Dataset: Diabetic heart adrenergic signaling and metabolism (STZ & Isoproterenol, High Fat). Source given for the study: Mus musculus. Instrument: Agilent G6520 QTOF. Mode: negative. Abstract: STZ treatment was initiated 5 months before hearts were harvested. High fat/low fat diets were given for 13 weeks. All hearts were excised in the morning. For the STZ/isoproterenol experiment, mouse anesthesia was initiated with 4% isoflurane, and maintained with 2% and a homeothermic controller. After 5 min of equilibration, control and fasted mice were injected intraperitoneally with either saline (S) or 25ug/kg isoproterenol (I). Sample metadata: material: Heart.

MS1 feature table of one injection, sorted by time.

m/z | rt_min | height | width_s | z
581.371 | 17.53 | 1.1e3 | 8 | -
294.890 | 17.53 | 1.0e3 | 73 | -
459.311 | 17.53 | 8.3e2 | 12 | -
274.055 | 17.53 | 8.2e2 | 17 | -
352.858 | 17.55 | 7.6e2 | 77 | -
257.819 | 17.55 | 7.5e2 | 51 | -
444.238 | 17.55 | 6.7e2 | 8 | -
120.038 | 17.55 | 6.6e2 | 45 | -
299.820 | 17.56 | 1.1e3 | 74 | -
233.059 | 17.56 | 9.5e2 | 18 | -
346.883 | 17.56 | 6.8e2 | 26 | -
249.039 | 17.56 | 6.6e2 | 8 | -
215.914 | 17.56 | 6.5e2 | 23 | -
499.281 | 17.56 | 5.9e2 | 30 | -
515.283 | 17.58 | 9.7e2 | 16 | -
263.010 | 17.58 | 7.0e2 | 9 | -
982.270 | 17.58 | 5.8e2 | 13 | -
423.278 | 17.60 | 1.0e3 | 28 | -
138.940 | 17.60 | 8.0e2 | 22 | -
504.302 | 17.60 | 7.2e2 | 15 | -
475.295 | 17.60 | 6.4e2 | 17 | -
309.100 | 17.60 | 5.8e2 | 7 | -
283.264 | 17.61 | 1.0e3 | 61 | -
259.926 | 17.61 | 7.7e2 | 10 | -
673.363 | 17.61 | 6.2e2 | 18 | -
418.243 | 17.61 | 6.0e2 | 8 | -
490.293 | 17.63 | 7.4e2 | 18 | -
513.294 | 17.63 | 6.7e2 | 80 | -
635.361 | 17.65 | 9.6e2 | 24 | -
209.933 | 17.65 | 9.5e2 | 18 | -
529.294 | 17.65 | 5.6e2 | 7 | -
176.046 | 17.68 | 1.1e3 | 175 | -
270.904 | 17.68 | 9.3e2 | 31 | -
345.093 | 17.68 | 8.6e2 | 10 | -
290.908 | 17.70 | 1.1e3 | 28 | -
311.904 | 17.70 | 1.1e3 | 46 | -
462.271 | 17.70 | 1.1e3 | 21 | -
197.809 | 17.70 | 9.3e2 | 61 | -
345.088 | 17.70 | 7.5e2 | 13 | -
257.818 | 17.70 | 6.5e2 | 8 | -
409.283 | 17.70 | 5.9e2 | 27 | -
116.072 | 17.70 | 5.8e2 | 68 | -
603.961 | 17.71 | 1.2e3 | 214 | -
517.280 | 17.73 | 6.2e2 | 7 | -
504.297 | 17.75 | 7.9e2 | 10 | -
273.884 | 17.75 | 6.1e2 | 22 | -
465.249 | 17.75 | 6.1e2 | 6 | -
263.005 | 17.78 | 1.1e3 | 27 | -
444.239 | 17.78 | 7.7e2 | 11 | -
505.275 | 17.78 | 6.7e2 | 11 | -
211.082 | 17.78 | 5.7e2 | 15 | -
617.344 | 17.80 | 7.9e2 | 19 | -
259.920 | 17.80 | 7.5e2 | 29 | -
432.270 | 17.80 | 7.4e2 | 19 | -
529.283 | 17.80 | 6.0e2 | 8 | -
472.252 | 17.80 | 5.9e2 | 6 | -
116.954 | 17.81 | 1.3e3 | 33 | -
450.310 | 17.81 | 8.6e2 | 9 | -
504.307 | 17.81 | 8.4e2 | 17 | -
339.035 | 17.81 | 6.8e2 | 10 | -
637.340 | 17.81 | 5.7e2 | 5 | -
345.095 | 17.83 | 8.3e2 | 5 | -
693.972 | 17.83 | 7.7e2 | 61 | -
150.940 | 17.83 | 6.1e2 | 18 | -
136.892 | 17.84 | 8.0e2 | 59 | -
221.842 | 17.84 | 6.5e2 | 20 | -
507.243 | 17.84 | 5.7e2 | 9 | -
390.255 | 17.86 | 1.2e3 | 97 | -
195.907 | 17.86 | 1.0e3 | 48 | -
490.295 | 17.86 | 6.9e2 | 8 | -
249.033 | 17.86 | 6.5e2 | 7 | -
278.155 | 17.86 | 5.7e2 | 31 | -
477.270 | 17.88 | 8.6e2 | 17 | -
309.103 | 17.89 | 9.0e2 | 22 | -
501.261 | 17.89 | 8.5e2 | 9 | -
938.999 | 17.89 | 7.7e2 | 69 | -
532.314 | 17.89 | 6.1e2 | 11 | -
459.308 | 17.91 | 9.9e2 | 40 | -
404.233 | 17.91 | 6.3e2 | 33 | -
671.335 | 17.91 | 5.8e2 | 69 | -
364.238 | 17.93 | 9.3e2 | 66 | -
635.357 | 17.93 | 8.3e2 | 63 | 1
470.259 | 17.93 | 6.6e2 | 40 | -
289.911 | 17.94 | 1.2e3 | 57 | -
423.276 | 17.94 | 1.0e3 | 46 | -
462.275 | 17.94 | 1.0e3 | 5 | -
490.291 | 17.94 | 8.1e2 | 22 | -
958.232 | 17.94 | 7.2e2 | 7 | -
314.905 | 17.94 | 7.0e2 | 57 | -
347.211 | 17.94 | 5.7e2 | 19 | -
582.370 | 17.96 | 5.7e2 | 26 | -
450.316 | 17.99 | 1.1e3 | 12 | -
361.190 | 17.99 | 6.6e2 | 22 | -
446.258 | 18.01 | 5.9e2 | 7 | -
314.912 | 18.01 | 5.9e2 | 10 | -
617.353 | 18.03 | 7.1e2 | 8 | -
275.108 | 18.03 | 6.2e2 | 5 | -
195.813 | 18.03 | 5.7e2 | 18 | -
215.915 | 18.04 | 7.2e2 | 21 | -
337.896 | 18.04 | 6.5e2 | 10 | -
156.948 | 18.06 | 1.1e3 | 19 | -
337.902 | 18.06 | 7.3e2 | 51 | -
339.035 | 18.06 | 7.1e2 | 35 | -
1017.961 | 18.06 | 5.9e2 | 22 | -
473.281 | 18.08 | 1.1e3 | 144 | -
517.282 | 18.08 | 6.9e2 | 28 | -
321.193 | 18.08 | 5.9e2 | 9 | -
346.879 | 18.11 | 6.9e2 | 42 | -
462.274 | 18.13 | 1.3e3 | 39 | -
263.008 | 18.14 | 8.9e2 | 26 | -
259.922 | 18.14 | 8.6e2 | 18 | -
491.264 | 18.16 | 9.5e2 | 31 | -
345.091 | 18.16 | 8.5e2 | 57 | -
416.267 | 18.16 | 8.3e2 | 8 | -
448.268 | 18.16 | 6.5e2 | 12 | -
365.230 | 18.16 | 5.9e2 | 6 | -
477.263 | 18.18 | 7.2e2 | 10 | -
419.262 | 18.18 | 6.9e2 | 10 | -
673.351 | 18.19 | 5.6e2 | 15 | -
270.903 | 18.21 | 8.9e2 | 9 | -
235.923 | 18.23 | 9.1e2 | 54 | -
475.295 | 18.23 | 6.8e2 | 28 | -
505.281 | 18.23 | 6.7e2 | 22 | -
476.329 | 18.24 | 8.9e2 | 8 | -
216.914 | 18.26 | 7.9e2 | 40 | -
274.051 | 18.28 | 8.0e2 | 9 | -
416.271 | 18.28 | 7.7e2 | 19 | -
278.155 | 18.28 | 5.8e2 | 24 | -
188.941 | 18.28 | 5.6e2 | 29 | -
488.287 | 18.29 | 1.1e3 | 23 | -
444.242 | 18.29 | 7.1e2 | 19 | -
673.363 | 18.29 | 5.9e2 | 17 | -
491.269 | 18.33 | 8.5e2 | 6 | -
315.045 | 18.33 | 7.4e2 | 9 | -
309.098 | 18.33 | 6.7e2 | 7 | -
513.287 | 18.33 | 6.1e2 | 15 | -
273.885 | 18.33 | 6.0e2 | 12 | -
274.055 | 18.34 | 7.5e2 | 12 | -
448.275 | 18.34 | 5.9e2 | 4 | -
350.860 | 18.34 | 5.8e2 | 55 | -
176.898 | 18.36 | 1.2e3 | 48 | -
450.319 | 18.36 | 9.3e2 | 11 | -
249.036 | 18.36 | 6.5e2 | 9 | -
504.298 | 18.38 | 8.3e2 | 25 | -
249.040 | 18.38 | 7.2e2 | 6 | -
136.891 | 18.38 | 7.1e2 | 11 | -
442.869 | 18.38 | 5.6e2 | 20 | -
290.907 | 18.39 | 1.1e3 | 59 | -
263.115 | 18.39 | 1.0e3 | 10 | -
270.899 | 18.39 | 8.8e2 | 6 | -
490.293 | 18.39 | 7.8e2 | 31 | -
352.859 | 18.39 | 7.0e2 | 21 | -
617.348 | 18.39 | 6.8e2 | 41 | -
116.072 | 18.39 | 5.7e2 | 25 | -
529.287 | 18.39 | 5.6e2 | 39 | -
432.266 | 18.41 | 7.0e2 | 21 | -
444.246 | 18.41 | 7.0e2 | 4 | -
176.045 | 18.43 | 7.3e2 | 7 | -
275.109 | 18.43 | 6.6e2 | 6 | -
465.250 | 18.43 | 6.2e2 | 7 | -
188.938 | 18.43 | 5.9e2 | 10 | -
259.921 | 18.44 | 9.3e2 | 29 | -
337.898 | 18.44 | 7.7e2 | 24 | -
120.038 | 18.44 | 7.4e2 | 35 | -
257.819 | 18.44 | 6.1e2 | 56 | -
361.188 | 18.44 | 6.0e2 | 15 | -
141.017 | 18.44 | 5.7e2 | 52 | -
311.905 | 18.46 | 1.2e3 | 42 | -
294.893 | 18.46 | 1.1e3 | 22 | -
255.823 | 18.46 | 7.6e2 | 28 | -
309.104 | 18.46 | 5.8e2 | 12 | -
211.077 | 18.46 | 5.8e2 | 24 | -
488.285 | 18.47 | 1.2e3 | 22 | -
476.335 | 18.47 | 9.8e2 | 94 | -
195.907 | 18.47 | 9.7e2 | 28 | -
491.264 | 18.47 | 8.3e2 | 6 | -
335.902 | 18.49 | 7.9e2 | 38 | -
219.088 | 18.49 | 7.7e2 | 7 | -
418.238 | 18.49 | 7.0e2 | 22 | -
195.811 | 18.49 | 6.4e2 | 33 | -
261.122 | 18.49 | 6.3e2 | 10 | -
444.239 | 18.51 | 6.6e2 | 10 | -
209.935 | 18.52 | 1.1e3 | 92 | -
289.910 | 18.56 | 1.2e3 | 38 | -
501.266 | 18.56 | 9.4e2 | 27 | -
465.252 | 18.56 | 6.2e2 | 4 | -
132.869 | 18.56 | 5.6e2 | 38 | -
203.092 | 18.57 | 8.7e2 | 13 | -
515.286 | 18.59 | 7.9e2 | 58 | -
325.167 | 18.59 | 7.7e2 | 16 | -
365.890 | 18.59 | 7.1e2 | 95 | -
189.077 | 18.59 | 6.3e2 | 15 | -
477.272 | 18.61 | 8.0e2 | 15 | -
138.940 | 18.61 | 7.8e2 | 58 | -
274.053 | 18.61 | 6.6e2 | 16 | -
191.057 | 18.64 | 9.5e2 | 13 | -
275.106 | 18.64 | 7.4e2 | 12 | -
673.356 | 18.64 | 6.6e2 | 37 | -
314.908 | 18.64 | 6.0e2 | 11 | -
174.055 | 18.66 | 8.0e2 | 12 | -
